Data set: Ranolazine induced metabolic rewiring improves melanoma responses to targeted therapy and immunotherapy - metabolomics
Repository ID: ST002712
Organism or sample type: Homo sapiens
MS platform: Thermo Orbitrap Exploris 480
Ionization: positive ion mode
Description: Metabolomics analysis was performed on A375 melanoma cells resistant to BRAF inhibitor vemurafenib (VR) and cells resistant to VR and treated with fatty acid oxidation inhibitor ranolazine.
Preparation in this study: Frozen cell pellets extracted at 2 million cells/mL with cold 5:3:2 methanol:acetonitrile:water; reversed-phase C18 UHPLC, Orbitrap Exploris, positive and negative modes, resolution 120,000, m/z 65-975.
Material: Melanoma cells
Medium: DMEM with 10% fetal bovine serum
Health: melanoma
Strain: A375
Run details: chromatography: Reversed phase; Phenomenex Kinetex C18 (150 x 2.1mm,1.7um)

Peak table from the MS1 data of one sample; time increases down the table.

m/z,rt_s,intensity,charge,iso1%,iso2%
108.023,229,5.6e5,-,-,-
113.528,229,5.5e5,-,-,-
175.492,229,5.5e5,-,-,-
117.530,229,5.4e5,-,-,-
128.951,229,4.7e5,-,-,-
183.982,229,4.4e5,-,-,-
488.226,229,4.3e5,2,57,-
145.954,229,3.9e5,-,-,-
254.645,229,3.9e5,-,-,-
332.911,229,3.5e5,-,-,-
72.937,229,3.2e5,-,-,-
456.168,229,3.0e5,-,-,-
441.277,229,2.8e5,-,-,-
433.819,229,2.5e5,-,-,-
239.237,229,2.4e5,-,-,-
385.724,229,2.1e5,-,-,-
119.514,229,2.0e5,-,-,-
114.526,229,2.0e5,-,-,-
118.028,229,1.9e5,-,-,-
70.991,229,1.8e5,-,-,-
410.732,229,1.8e5,-,-,-
763.595,229,1.7e5,-,-,-
169.977,230,7.7e5,-,-,-
122.964,230,7.1e5,-,-,-
129.536,230,7.1e5,-,-,-
119.029,230,6.9e5,-,-,-
139.041,230,5.9e5,-,-,-
402.735,230,5.9e5,-,-,-
407.259,230,5.7e5,-,-,-
246.862,230,5.2e5,-,-,-
161.995,230,5.2e5,-,-,-
184.001,230,4.9e5,-,-,-
155.987,230,4.6e5,-,-,-
98.016,230,3.9e5,-,-,-
288.889,230,3.6e5,-,-,-
413.780,230,3.5e5,-,-,-
478.330,230,3.4e5,-,-,-
400.772,230,3.1e5,-,-,-
228.008,230,3.1e5,-,-,-
473.713,230,3.1e5,-,-,-
